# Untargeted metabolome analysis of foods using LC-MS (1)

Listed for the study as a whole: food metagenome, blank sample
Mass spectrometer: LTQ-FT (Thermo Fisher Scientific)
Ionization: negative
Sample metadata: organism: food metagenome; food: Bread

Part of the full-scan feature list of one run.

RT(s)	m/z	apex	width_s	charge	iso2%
806	688.208	2.4e4	7	-	-
806	323.098	2.1e4	11	-	-
806	191.020	2.0e4	11	-	-
806	586.142	2.0e4	7	-	-
806	351.060	1.9e4	7	-	-
806	562.131	1.7e4	9	-	-
806	267.073	1.5e4	7	-	-
806	320.058	1.4e4	7	-	-
806	771.220	1.4e4	7	-	-
806	503.118	1.4e4	24	-	-
806	839.268	1.4e4	12	-	-
806	574.285	1.4e4	7	-	-
806	707.225	1.3e4	11	-	-
806	637.220	1.3e4	12	-	-
806	613.822	1.2e4	7	-	-
806	496.094	1.2e4	7	-	-
806	1028.295	1.2e4	14	-	-
806	671.971	1.1e4	13	-	-
806	279.039	1.0e4	20	-	-
806	260.024	9.3e3	7	-	-
806	585.158	9.0e3	7	-	-
806	328.090	8.2e3	7	-	-
806	751.776	8.0e3	20	-	-
806	623.159	7.4e3	14	-	-
806	564.130	7.2e3	17	-	-
806	633.189	7.1e3	14	-	-
806	438.088	6.9e3	12	-	-
806	695.189	6.9e3	16	-	-
806	613.162	6.9e3	12	-	-
809	679.230	2.5e4	9	-	-
809	619.209	2.4e4	12	1	-
809	661.175	2.2e4	9	-	-
809	1281.402	1.7e4	12	-	-
809	671.204	1.3e4	12	-	-
809	609.185	1.2e4	17	-	-
809	651.199	1.1e4	12	-	-
809	305.088	1.1e4	22	-	-
809	457.156	1.0e4	12	-	-
809	660.178	9.8e3	14	-	-
809	347.023	9.0e3	12	-	-
